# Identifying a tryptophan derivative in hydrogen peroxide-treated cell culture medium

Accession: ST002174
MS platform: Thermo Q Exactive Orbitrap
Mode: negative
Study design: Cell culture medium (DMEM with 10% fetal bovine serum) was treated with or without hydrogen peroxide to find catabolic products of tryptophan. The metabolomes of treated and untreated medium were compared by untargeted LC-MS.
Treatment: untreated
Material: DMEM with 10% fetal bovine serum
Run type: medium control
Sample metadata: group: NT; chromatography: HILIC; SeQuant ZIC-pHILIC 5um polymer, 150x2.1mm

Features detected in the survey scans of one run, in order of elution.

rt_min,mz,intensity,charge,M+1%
9.77,189.077,5.0e4,-,-
9.77,198.078,4.5e4,-,-
9.77,202.073,4.5e4,-,-
9.77,146.071,3.8e4,-,-
9.77,191.093,2.3e4,-,-
9.77,212.094,2.2e4,-,-
9.79,148.062,2.8e4,-,-
9.79,185.082,2.1e4,-,-
9.79,184.062,2.1e4,-,-
9.81,320.092,8.4e4,-,-
9.81,238.007,2.7e4,-,-
9.84,321.089,1.1e5,1,11
9.84,339.003,7.7e4,1,21
9.84,145.061,2.8e4,-,-
9.84,146.058,2.4e4,-,-
9.84,188.057,2.2e4,-,-
9.86,351.067,1.7e5,1,10
9.86,186.020,1.6e5,1,6
9.86,148.051,1.2e5,-,-
9.86,344.102,8.5e4,1,15
9.86,415.982,8.5e4,1,15
9.86,159.067,8.4e4,-,-
9.86,94.996,7.9e4,-,-
9.86,177.077,6.0e4,-,-
9.86,242.052,5.8e4,-,-
9.86,270.003,4.3e4,-,-
9.86,165.037,4.1e4,-,-
9.86,204.018,3.5e4,-,-
9.86,329.085,3.4e4,-,-
9.86,262.022,2.8e4,-,-
9.86,84.019,2.5e4,-,-
9.86,149.014,2.4e4,-,-
9.88,248.021,1.0e5,-,-
9.88,100.039,7.2e4,-,-
9.88,170.052,7.2e4,-,-
9.88,199.001,4.3e4,-,-
9.88,179.055,3.1e4,-,-
9.88,219.996,2.8e4,-,-
9.88,106.060,2.5e4,-,-
9.88,222.029,2.3e4,-,-
9.88,359.986,2.2e4,-,-
9.90,204.031,1.2e5,-,-
9.90,164.076,4.6e4,-,-
9.90,164.000,4.5e4,-,-
9.90,226.013,3.9e4,-,-
9.90,165.035,3.3e4,-,-
9.92,141.030,5.8e4,-,-
9.92,106.060,3.0e4,-,-
9.92,110.975,2.9e4,-,-
9.97,125.899,1.3e5,-,-
9.97,176.825,8.4e4,-,-
9.97,125.898,7.9e4,-,-
9.97,127.896,4.7e4,-,-
9.97,197.852,2.7e4,-,-
9.99,173.830,1.1e5,-,-
9.99,221.997,6.2e4,-,-
9.99,134.960,5.0e4,-,-
10.01,116.024,4.4e4,-,-
10.03,91.029,1.4e5,-,-
10.03,171.067,8.6e4,-,-
10.03,157.051,8.3e4,-,-
10.03,130.040,8.3e4,-,-
10.03,159.067,7.8e4,-,-
10.03,175.062,6.2e4,-,-
10.03,90.009,5.9e4,-,-
10.03,162.066,5.8e4,-,-
10.03,171.832,5.4e4,-,-
10.03,144.056,4.6e4,-,-
10.03,187.061,3.7e4,-,-
10.03,216.089,3.7e4,-,-
10.03,160.051,3.4e4,-,-
10.03,170.793,3.3e4,-,-
10.03,161.046,3.0e4,-,-
10.03,184.062,2.4e4,-,-
10.03,201.078,2.3e4,-,-
10.06,167.836,1.7e5,-,-
10.06,189.077,6.6e4,-,-
10.06,175.828,4.5e4,-,-
10.06,152.938,3.7e4,-,-
10.06,230.916,2.7e4,-,-
10.06,174.078,2.6e4,-,-
10.09,169.833,1.4e5,-,-
10.09,197.807,9.9e4,-,-
10.09,195.810,8.2e4,-,-
10.09,270.898,4.6e4,-,-
10.09,119.946,3.7e4,-,-
10.09,171.830,3.0e4,-,-
10.09,172.871,2.6e4,-,-
10.09,178.822,2.5e4,-,-
10.11,212.928,1.6e5,-,-
10.11,251.090,1.4e5,1,12
10.11,74.961,1.3e5,-,-
10.11,268.901,1.1e5,-,-
10.11,136.891,7.2e4,-,-
10.11,217.029,7.0e4,-,-
10.11,118.917,6.4e4,-,-
10.11,338.063,5.7e4,-,-
10.11,199.804,5.6e4,-,-
10.11,118.951,3.8e4,-,-
10.11,346.879,2.6e4,-,-
10.11,269.901,2.4e4,-,-
10.11,170.791,2.3e4,-,-
10.11,159.844,2.2e4,-,-
10.13,132.953,1.5e5,-,-
10.13,96.986,1.4e5,-,-
10.13,250.093,1.1e5,-,-
10.13,159.905,7.1e4,-,-
10.13,230.904,5.4e4,-,-
10.13,182.929,5.3e4,-,-
10.13,98.983,5.2e4,-,-
10.13,326.065,3.5e4,-,-
10.13,252.884,3.4e4,-,-
10.13,286.070,3.0e4,-,-
10.13,232.901,3.0e4,-,-
10.13,254.882,3.0e4,-,-
10.13,184.927,2.8e4,-,-
10.13,196.064,2.1e4,-,-
10.13,340.060,2.1e4,-,-
10.16,364.890,1.5e5,1,22
10.16,160.061,1.4e5,-,-
10.16,165.040,1.2e5,-,-
10.16,152.883,9.8e4,-,-
10.16,245.043,7.8e4,-,-
10.16,316.081,6.7e4,-,-
10.16,285.114,5.9e4,-,-
10.16,290.906,4.7e4,-,-
10.16,76.958,4.1e4,-,-
10.16,290.088,4.1e4,-,-
10.16,266.804,4.0e4,-,-
10.16,210.842,3.6e4,-,-
10.16,236.077,2.6e4,-,-
10.16,210.986,2.6e4,-,-
10.16,318.078,2.5e4,-,-
10.16,384.078,2.4e4,-,-
10.16,266.881,2.3e4,-,-
10.16,161.056,2.2e4,-,-
10.18,145.051,2.1e5,-,-
10.18,311.912,1.8e5,-,-
10.18,163.062,1.6e5,-,-
10.18,107.043,1.4e5,-,-
10.18,148.051,1.2e5,-,-
10.18,91.029,1.1e5,-,-
10.18,186.078,9.4e4,-,-
10.18,157.051,8.9e4,-,-
10.18,159.067,8.8e4,-,-
10.18,130.040,8.7e4,-,-
10.18,150.886,8.1e4,-,-
10.18,390.886,8.0e4,1,32
10.18,233.924,7.6e4,-,-
10.18,134.035,7.5e4,-,-
10.18,171.067,7.1e4,-,-
10.18,147.067,6.9e4,-,-
10.18,175.062,6.7e4,-,-
10.18,284.049,6.4e4,-,-
10.18,335.902,5.9e4,-,-
10.18,268.801,5.8e4,-,-
10.18,177.077,5.4e4,-,-
10.18,275.935,5.4e4,-,-
10.18,363.023,5.1e4,-,-
10.18,270.798,4.7e4,-,-
10.18,208.880,4.6e4,-,-
10.18,234.921,4.6e4,-,-
10.18,315.905,4.3e4,-,-
10.18,208.990,4.2e4,-,-
10.18,162.066,3.9e4,-,-
10.18,154.880,3.4e4,-,-
10.18,225.089,3.3e4,-,-
10.18,414.876,3.2e4,-,-
10.18,262.784,3.2e4,-,-
10.18,107.037,3.0e4,-,-
10.18,389.890,2.7e4,-,-
10.18,208.845,2.6e4,-,-
10.18,188.847,2.5e4,-,-
10.18,236.114,2.3e4,-,-
10.18,154.868,2.2e4,-,-
10.20,96.951,1.6e5,-,-
10.20,204.825,4.8e4,-,-
10.20,175.072,4.1e4,-,-
10.20,157.036,3.5e4,-,-
10.20,110.933,2.8e4,-,-
10.23,96.921,1.9e5,-,-
10.23,257.925,7.5e4,-,-
10.23,406.903,6.4e4,1,19
10.23,289.117,4.8e4,-,-
10.23,191.067,3.8e4,-,-
10.23,288.120,3.4e4,-,-
10.23,207.068,2.9e4,-,-
10.23,264.781,2.5e4,-,-
10.26,134.883,9.5e4,-,-
10.26,97.021,4.1e4,-,-
10.26,380.906,3.7e4,-,-
10.26,202.828,3.7e4,-,-
10.26,260.918,3.4e4,-,-
10.26,440.873,3.4e4,-,-
10.26,396.866,3.1e4,-,-
10.26,138.874,2.8e4,-,-
10.26,247.040,2.6e4,-,-
10.26,136.876,2.5e4,-,-
10.26,206.822,2.4e4,-,-
10.26,84.019,2.2e4,-,-
